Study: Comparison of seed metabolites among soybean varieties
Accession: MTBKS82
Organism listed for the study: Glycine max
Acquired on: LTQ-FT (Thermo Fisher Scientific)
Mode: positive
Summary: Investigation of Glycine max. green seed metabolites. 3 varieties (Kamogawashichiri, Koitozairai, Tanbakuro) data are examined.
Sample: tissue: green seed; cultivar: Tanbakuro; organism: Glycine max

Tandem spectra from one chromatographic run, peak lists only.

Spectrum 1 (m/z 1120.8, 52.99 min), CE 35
378.2 2.4; 449.2 3.7; 570.6 8.8; 647.5 3.9; 648.5 3.7; 665.3 25.4; 666.4 43.4; 667.4 4.5; 725.0 2.8; 765.4 2.9; 801.6 2.6; 879.5 6.1; 891.7 3.0; 892.8 7.3; 893.6 11.0; 1002.8 4.7; 1010.5 7.2; 1044.4 23.6; 1045.6 3.3; 1077.9 3.6; 1078.9 3.2; 1084.7 17.8; 1085.7 3.8; 1093.8 13.4; 1094.7 4.9; 1101.5 31.7; 1102.6 100.0; 1103.8 2.8

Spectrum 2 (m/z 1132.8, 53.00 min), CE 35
665.3 3.0; 892.5 2.7; 1043.6 2.2; 1083.6 1.4; 1101.5 100.0; 1102.4 7.5

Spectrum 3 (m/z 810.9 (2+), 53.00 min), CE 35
308.3 3.5; 310.0 3.4; 378.0 3.4; 379.0 4.2; 380.0 5.7; 666.2 19.6; 667.1 5.0; 680.1 59.8; 681.1 14.3; 722.5 16.3; 723.3 7.7; 727.5 5.7; 728.2 4.2; 736.7 100.0; 737.5 14.9; 738.2 3.9; 780.6 4.3; 788.1 15.1; 788.9 8.1; 793.3 8.3; 794.1 3.7; 994.5 6.0; 1065.7 12.6; 1066.6 3.8; 1164.6 21.6; 1165.6 9.9; 1221.5 8.1; 1222.6 7.6

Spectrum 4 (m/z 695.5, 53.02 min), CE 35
317.3 3.6; 433.1 1.1; 523.5 1.6; 524.4 1.0; 541.6 1.2; 561.6 1.3; 579.4 3.1; 595.6 24.7; 596.7 17.8; 597.5 100.0; 598.6 28.7; 663.4 8.9; 664.4 2.6; 675.6 1.0; 677.4 2.9

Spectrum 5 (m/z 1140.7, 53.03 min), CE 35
879.4 1.4; 914.5 2.2; 915.6 1.3; 982.7 1.2; 1010.6 3.7; 1011.7 3.5; 1012.8 1.1; 1053.7 2.7; 1054.7 3.1; 1055.7 1.2; 1078.8 1.0; 1081.7 100.0; 1082.7 51.3; 1083.6 23.9; 1084.7 7.2; 1111.5 2.0; 1112.5 2.8; 1121.6 38.4; 1122.6 21.4; 1123.6 8.7; 1124.9 4.3

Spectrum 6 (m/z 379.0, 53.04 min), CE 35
310.0 100.0; 311.1 13.5; 312.0 27.6

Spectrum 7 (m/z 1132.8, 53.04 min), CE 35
665.3 1.5; 892.4 2.2; 1043.5 4.9; 1083.6 2.8; 1101.4 100.0; 1102.4 5.3

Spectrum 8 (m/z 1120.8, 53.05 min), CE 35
485.2 7.4; 598.4 3.5; 609.3 3.8; 647.9 29.5; 649.5 7.6; 665.3 55.1; 666.4 66.6; 667.6 4.9; 837.6 3.7; 859.6 3.6; 879.7 5.6; 893.3 19.1; 912.3 4.5; 948.8 4.0; 964.8 11.4; 1010.4 8.4; 1043.3 6.0; 1044.5 49.8; 1045.5 6.4; 1084.6 45.6; 1086.1 5.2; 1087.6 6.4; 1088.5 8.8; 1093.7 23.5; 1094.7 13.2; 1101.6 50.9; 1102.5 100.0; 1103.5 9.0

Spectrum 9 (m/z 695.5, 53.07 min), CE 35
243.3 1.4; 277.1 1.1; 317.3 6.0; 337.5 1.1; 389.5 1.0; 415.1 1.6; 459.6 1.2; 461.2 1.0; 473.5 1.0; 505.4 1.4; 513.4 1.4; 523.6 2.9; 561.5 1.1; 579.6 3.2; 595.5 23.2; 596.6 22.8; 597.5 100.0; 598.5 31.7; 659.2 1.4; 663.4 11.2; 664.4 4.4; 675.4 2.2; 676.8 1.7; 677.6 2.8; 678.6 2.1

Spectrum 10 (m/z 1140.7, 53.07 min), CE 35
879.7 2.8; 896.8 1.3; 914.5 2.3; 915.6 1.2; 1010.6 5.5; 1011.5 1.8; 1053.6 5.8; 1054.7 4.3; 1055.7 2.2; 1081.1 11.2; 1081.7 100.0; 1082.7 67.9; 1083.6 31.1; 1084.7 7.4; 1111.7 3.2; 1112.7 2.6; 1121.7 44.8; 1122.7 26.1; 1123.7 8.6; 1124.7 2.4

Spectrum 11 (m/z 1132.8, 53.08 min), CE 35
580.4 1.1; 665.4 1.1; 892.6 1.1; 1043.6 4.7; 1083.6 3.0; 1101.4 100.0; 1102.5 6.1

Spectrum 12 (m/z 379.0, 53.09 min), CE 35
309.9 100.0; 311.0 12.6; 312.0 27.9

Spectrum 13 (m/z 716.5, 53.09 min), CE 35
202.2 1.1; 230.3 1.4; 235.3 1.1; 387.7 2.4; 435.5 2.1; 446.1 1.5; 449.7 1.1; 534.7 1.4; 553.5 2.3; 558.6 1.3; 571.6 1.0; 572.8 3.6; 573.6 18.9; 575.4 100.0; 576.7 30.2; 599.8 1.8; 603.4 11.1; 616.5 2.8; 617.6 1.1; 619.1 3.1; 619.8 3.5; 628.2 1.6; 651.5 1.2; 657.7 1.6; 680.3 1.2; 697.2 4.8; 698.4 4.3; 699.3 1.2

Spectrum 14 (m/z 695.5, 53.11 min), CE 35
317.4 3.3; 485.5 1.1; 505.4 1.2; 523.5 1.8; 579.7 1.3; 595.6 14.6; 597.4 100.0; 598.6 27.9; 607.4 1.3; 613.6 2.2; 659.3 1.1; 663.4 9.0; 664.4 4.5; 675.6 1.6; 676.8 1.9; 677.6 2.1; 678.6 1.4

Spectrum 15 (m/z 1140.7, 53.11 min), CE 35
879.6 2.5; 880.5 1.1; 899.0 1.2; 1010.6 4.3; 1011.5 2.2; 1012.6 1.1; 1037.1 1.2; 1053.7 2.3; 1054.7 2.4; 1055.6 1.5; 1081.6 100.0; 1082.6 59.8; 1083.7 23.5; 1084.7 5.1; 1093.7 1.1; 1111.4 3.3; 1112.7 1.8; 1121.7 40.2; 1122.7 19.6; 1123.7 7.7; 1124.6 2.7

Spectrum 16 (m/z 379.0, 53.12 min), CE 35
310.0 100.0; 311.0 13.4; 312.1 29.5

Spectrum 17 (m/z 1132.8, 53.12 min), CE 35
665.3 3.8; 892.9 1.5; 1043.5 3.5; 1083.7 3.5; 1101.4 100.0; 1102.5 3.7

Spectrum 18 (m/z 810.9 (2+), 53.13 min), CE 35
308.4 5.5; 310.1 8.6; 312.0 8.0; 378.0 10.3; 378.9 5.9; 379.9 13.7; 666.1 38.9; 680.1 100.0; 681.2 18.4; 722.4 13.4; 723.1 17.4; 727.8 8.3; 735.7 6.7; 736.5 97.9; 737.1 96.2; 737.9 7.2; 788.0 21.5; 788.8 21.7; 793.0 10.1; 794.0 12.0; 994.4 8.0; 1065.6 15.8; 1066.6 7.2; 1164.6 27.5; 1165.7 23.9; 1166.7 6.1; 1221.7 10.9; 1222.7 12.2

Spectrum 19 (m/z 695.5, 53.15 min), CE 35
261.3 1.5; 299.8 1.8; 317.3 3.4; 318.5 1.6; 337.5 1.6; 342.0 1.0; 351.4 1.1; 467.5 1.0; 475.5 1.4; 505.4 1.8; 523.4 1.8; 542.3 1.6; 561.6 1.7; 579.5 2.6; 595.6 18.7; 596.8 27.2; 597.5 100.0; 598.5 29.9; 607.4 1.5; 609.2 1.5; 660.1 1.1; 663.3 9.8; 664.3 6.2; 665.3 1.1; 676.7 1.6; 677.5 4.6; 678.7 1.4

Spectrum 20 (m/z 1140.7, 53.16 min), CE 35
879.6 1.7; 914.4 1.0; 915.4 1.4; 1010.6 4.7; 1011.6 2.8; 1012.8 1.3; 1053.6 3.4; 1054.7 3.3; 1081.7 100.0; 1082.7 56.1; 1083.7 21.2; 1084.8 6.3; 1111.6 1.7; 1112.6 2.7; 1121.7 36.1; 1122.6 22.8; 1123.7 8.7; 1124.7 1.6

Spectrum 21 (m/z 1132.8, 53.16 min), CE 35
665.4 3.5; 810.5 1.1; 892.4 2.4; 1043.4 4.5; 1083.8 2.8; 1101.4 100.0; 1102.5 4.9

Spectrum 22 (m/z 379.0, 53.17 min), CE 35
310.1 100.0; 311.0 14.2; 312.0 28.7

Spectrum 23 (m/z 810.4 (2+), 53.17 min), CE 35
309.9 10.7; 312.1 8.2; 378.0 12.0; 379.3 12.2; 380.1 12.5; 666.2 31.8; 679.8 71.4; 680.6 52.5; 681.6 7.5; 722.4 19.0; 723.2 15.8; 728.2 14.7; 736.3 100.0; 737.0 67.0; 737.7 32.9; 788.1 40.0; 789.1 7.8; 793.1 15.2; 794.0 16.4; 994.6 10.2; 1065.4 12.0; 1066.6 9.7; 1164.6 28.4; 1165.6 20.8; 1166.7 7.1; 1221.7 20.8; 1222.8 9.2; 1223.9 4.4

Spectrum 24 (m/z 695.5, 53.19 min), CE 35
317.4 2.8; 337.3 1.1; 417.4 1.3; 521.5 1.2; 523.6 2.0; 541.3 1.0; 579.6 1.5; 595.6 16.4; 596.6 19.5; 597.5 100.0; 598.6 25.2; 613.7 1.8; 659.4 1.4; 663.3 14.0; 664.5 6.6; 675.6 1.7; 677.4 4.7; 678.4 1.4

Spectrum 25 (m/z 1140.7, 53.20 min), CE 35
879.7 1.1; 914.5 1.2; 1010.6 4.9; 1011.6 3.6; 1053.7 1.6; 1054.7 3.1; 1081.6 100.0; 1082.7 62.5; 1083.7 20.8; 1084.7 4.7; 1111.3 2.5; 1112.9 1.1; 1121.7 30.1; 1122.6 20.9; 1123.7 9.3; 1124.6 3.4

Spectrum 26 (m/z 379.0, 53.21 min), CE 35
310.0 100.0; 311.0 11.8; 312.0 24.4

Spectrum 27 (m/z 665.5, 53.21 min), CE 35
216.5 3.9; 235.3 38.9; 236.4 4.0; 241.3 4.7; 284.6 6.6; 337.4 3.0; 339.3 10.1; 376.1 3.2; 421.6 2.8; 491.5 3.8; 496.3 16.5; 505.6 2.7; 521.5 3.8; 551.4 30.7; 552.4 58.8; 553.4 26.7; 599.8 3.4; 607.3 44.2; 608.5 100.0; 609.4 27.3; 610.9 4.3; 615.4 4.3; 617.8 4.3; 631.5 4.4; 634.4 5.3; 647.1 11.2; 647.8 2.7; 649.2 4.7

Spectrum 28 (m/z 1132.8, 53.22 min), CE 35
1043.2 1.9; 1101.5 100.0; 1102.4 4.7

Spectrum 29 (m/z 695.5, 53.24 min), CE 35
299.3 1.9; 317.5 3.8; 318.5 1.3; 335.5 1.4; 337.6 1.3; 415.1 1.9; 499.4 1.1; 505.6 2.1; 513.5 1.6; 523.6 2.6; 595.5 17.8; 596.8 23.4; 597.6 100.0; 598.6 25.5; 607.2 1.0; 613.6 1.1; 659.8 1.2; 663.3 13.5; 664.3 6.6; 665.4 1.7; 675.5 1.5; 677.2 3.0; 678.4 1.3

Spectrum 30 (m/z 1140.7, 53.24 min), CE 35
747.4 1.0; 914.5 1.4; 915.6 2.0; 1010.7 4.2; 1011.7 2.4; 1053.7 4.4; 1054.7 2.5; 1055.8 1.2; 1081.6 100.0; 1082.7 46.9; 1083.7 22.9; 1084.7 6.9; 1111.7 3.2; 1112.7 1.7; 1121.7 38.1; 1122.7 21.3; 1123.7 10.4; 1124.7 3.5

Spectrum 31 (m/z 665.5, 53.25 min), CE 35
226.1 2.9; 235.4 37.7; 295.1 4.9; 346.2 5.2; 445.4 3.3; 451.7 3.2; 497.4 2.9; 498.4 3.6; 551.2 32.6; 552.3 44.3; 553.4 23.3; 577.5 4.0; 591.5 2.9; 592.4 4.1; 605.8 3.8; 607.3 41.4; 608.3 100.0; 609.3 17.5; 610.5 9.2; 617.6 5.7; 618.9 3.7; 628.6 3.1; 629.7 6.0; 631.3 4.3; 637.6 3.9; 646.0 5.4; 647.3 5.4; 649.4 4.6

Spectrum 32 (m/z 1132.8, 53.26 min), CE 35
665.2 3.3; 892.3 1.4; 1043.5 6.4; 1083.8 1.3; 1101.5 100.0; 1102.5 4.7

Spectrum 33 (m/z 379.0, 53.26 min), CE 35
310.0 100.0; 311.1 14.6; 312.0 26.9

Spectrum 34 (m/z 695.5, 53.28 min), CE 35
261.2 1.2; 311.7 1.3; 315.3 1.0; 317.4 2.8; 337.4 1.1; 505.6 1.4; 521.5 1.8; 523.4 1.2; 524.5 1.1; 527.4 1.2; 571.3 1.3; 579.7 1.5; 595.5 18.9; 596.7 20.4; 597.6 100.0; 598.6 32.2; 607.3 2.8; 659.5 1.8; 663.3 22.3; 664.4 10.2; 665.4 3.4; 677.6 3.2

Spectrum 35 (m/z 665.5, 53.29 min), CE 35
213.2 3.2; 227.1 4.4; 235.3 32.9; 236.9 6.1; 279.3 4.8; 294.3 4.3; 295.2 3.3; 378.2 2.7; 391.5 2.7; 407.2 3.8; 440.2 5.6; 496.2 8.7; 551.6 28.8; 552.4 26.5; 553.4 15.0; 583.7 3.9; 607.4 93.1; 608.3 100.0; 609.3 36.5; 615.8 4.2; 625.9 2.8; 629.7 5.5; 630.7 7.6; 631.6 4.8; 633.4 3.1; 646.5 3.5; 647.5 6.3; 649.6 3.4

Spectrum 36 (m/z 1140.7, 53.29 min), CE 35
784.6 1.1; 914.6 1.5; 915.7 1.6; 1010.6 5.0; 1011.6 2.7; 1012.7 1.6; 1053.6 2.9; 1054.6 1.5; 1055.4 1.2; 1081.6 100.0; 1082.7 62.7; 1083.7 23.3; 1084.7 8.6; 1094.4 1.1; 1111.8 3.8; 1121.7 32.7; 1122.7 28.1; 1123.7 9.3; 1124.8 3.7

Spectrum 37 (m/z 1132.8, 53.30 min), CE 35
665.4 4.5; 892.3 2.1; 1043.5 3.4; 1101.4 100.0; 1102.6 6.5

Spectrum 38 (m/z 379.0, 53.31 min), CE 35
310.0 100.0; 311.0 13.6; 312.0 29.1

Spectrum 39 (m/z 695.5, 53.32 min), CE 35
243.2 1.9; 317.5 2.7; 318.3 1.6; 485.5 1.1; 505.5 2.4; 521.5 1.3; 523.5 3.9; 579.6 1.6; 595.6 24.0; 596.9 39.1; 597.6 100.0; 598.6 43.2; 608.6 1.7; 611.2 1.6; 613.6 2.8; 663.4 29.0; 664.3 8.3; 665.4 3.6; 677.4 6.7; 678.5 1.6

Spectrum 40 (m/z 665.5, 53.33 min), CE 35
235.3 19.6; 279.5 3.0; 289.2 2.4; 291.3 2.3; 309.1 4.0; 351.5 2.5; 457.3 4.5; 467.1 3.8; 487.4 2.6; 495.4 2.1; 496.4 8.7; 521.5 3.5; 531.4 3.3; 551.2 18.7; 552.3 59.8; 553.3 12.7; 574.9 6.7; 607.5 68.0; 608.4 100.0; 609.4 18.1; 613.3 1.9; 615.5 2.8; 617.3 4.6; 629.5 2.7; 647.2 15.4; 648.3 3.5; 649.1 6.2; 649.9 1.9

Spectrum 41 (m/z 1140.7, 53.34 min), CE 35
915.5 1.5; 1010.6 4.5; 1011.6 1.5; 1053.7 3.7; 1054.8 1.5; 1077.8 1.3; 1081.6 100.0; 1082.7 59.0; 1083.7 24.0; 1084.8 5.3; 1111.6 3.7; 1112.7 2.0; 1121.7 41.9; 1122.7 31.0; 1123.6 6.9; 1124.5 2.4

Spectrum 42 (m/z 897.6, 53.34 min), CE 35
314.3 49.3; 380.3 16.5; 407.4 17.1; 563.6 38.5; 571.2 22.0; 593.4 63.2; 608.7 19.7; 612.5 56.9; 613.3 20.3; 627.6 22.9; 642.8 34.3; 650.6 37.8; 658.3 26.2; 669.5 43.9; 672.3 26.8; 702.6 29.0; 721.9 18.2; 724.9 31.6; 746.6 27.4; 767.5 34.0; 768.8 43.6; 783.2 50.2; 789.3 100.0; 811.2 34.5; 827.0 29.2; 828.2 36.1; 828.9 24.3; 879.1 35.7

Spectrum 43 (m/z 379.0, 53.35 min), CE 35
310.0 100.0; 311.0 12.3; 312.0 26.1

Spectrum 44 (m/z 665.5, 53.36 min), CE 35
200.3 2.1; 235.2 39.3; 433.7 2.9; 460.6 2.0; 475.7 2.1; 486.2 2.1; 495.7 8.3; 496.5 3.6; 497.2 1.9; 507.7 3.8; 523.6 6.1; 547.3 3.1; 551.4 25.2; 552.4 70.9; 553.4 8.1; 554.4 5.2; 587.1 2.6; 591.5 8.2; 607.4 49.5; 608.4 100.0; 609.5 19.4; 615.6 3.7; 629.3 4.7; 630.2 4.9; 631.3 5.1; 634.9 3.0; 647.4 17.5; 648.3 2.8

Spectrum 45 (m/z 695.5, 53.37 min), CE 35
261.4 1.2; 317.4 2.6; 337.4 1.1; 411.3 1.3; 417.3 1.1; 445.6 1.8; 522.8 1.2; 523.5 2.4; 579.5 3.9; 595.5 14.2; 596.7 23.2; 597.5 100.0; 598.6 30.6; 599.4 1.1; 607.2 1.3; 658.9 2.7; 663.3 21.4; 664.3 11.7; 665.2 1.5; 675.5 1.1; 676.8 2.5; 677.7 4.0; 678.6 1.5

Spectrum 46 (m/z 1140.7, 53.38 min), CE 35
897.7 1.1; 914.5 2.0; 1010.6 5.2; 1011.6 2.4; 1053.7 2.8; 1054.7 1.5; 1055.6 1.1; 1077.8 1.2; 1081.6 100.0; 1082.7 59.8; 1083.7 19.2; 1084.6 6.3; 1111.7 3.2; 1112.7 1.2; 1121.7 34.9; 1122.7 22.6; 1123.7 11.5; 1124.9 2.2

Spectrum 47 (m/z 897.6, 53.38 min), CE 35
338.6 43.0; 363.3 36.0; 477.3 12.2; 493.2 20.6; 499.4 35.3; 517.3 15.2; 525.6 19.1; 533.1 19.1; 574.4 20.5; 600.4 20.3; 645.7 14.0; 669.7 28.7; 670.6 28.2; 672.4 18.9; 698.0 17.7; 711.7 54.3; 751.3 23.4; 767.9 100.0; 768.6 76.6; 773.3 18.4; 774.8 16.2; 784.7 48.1; 788.0 16.8; 833.2 81.2; 846.2 17.0; 862.5 44.5; 877.8 28.3; 879.5 52.3

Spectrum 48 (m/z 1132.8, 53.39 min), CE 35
665.2 3.3; 1043.4 3.8; 1083.6 2.2; 1101.4 100.0; 1102.6 4.5

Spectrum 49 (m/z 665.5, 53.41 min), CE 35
213.0 2.9; 235.3 29.8; 250.6 6.6; 339.4 2.4; 349.4 4.2; 489.4 5.5; 495.5 9.7; 496.5 13.7; 498.8 8.1; 501.4 4.3; 504.3 5.9; 523.0 3.2; 535.5 3.3; 551.2 41.6; 552.5 55.0; 553.4 23.5; 554.3 9.2; 575.9 3.0; 598.7 2.5; 607.4 73.8; 608.3 100.0; 609.4 22.4; 610.5 2.6; 631.6 2.5; 646.0 4.8; 646.8 7.0; 647.8 13.0; 648.6 4.6

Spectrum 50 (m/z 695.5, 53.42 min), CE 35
261.2 1.7; 317.4 2.7; 335.5 1.0; 337.5 2.1; 345.4 1.0; 459.3 1.3; 487.6 1.5; 523.5 1.7; 577.5 1.2; 579.7 2.3; 595.5 13.1; 596.5 13.1; 597.5 100.0; 598.6 28.8; 607.2 1.6; 608.3 1.5; 614.8 1.3; 659.4 1.2; 663.4 31.3; 664.3 10.2; 665.4 2.5; 675.8 1.3; 677.1 2.3; 677.8 1.2

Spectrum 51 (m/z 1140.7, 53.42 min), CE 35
983.1 1.1; 1010.6 5.6; 1011.6 2.8; 1012.6 1.1; 1053.9 2.9; 1054.9 2.2; 1078.0 1.1; 1081.6 100.0; 1082.6 60.4; 1083.7 20.2; 1084.7 6.8; 1111.6 2.0; 1112.8 2.1; 1121.6 35.1; 1122.7 24.8; 1123.8 8.8; 1124.7 2.1
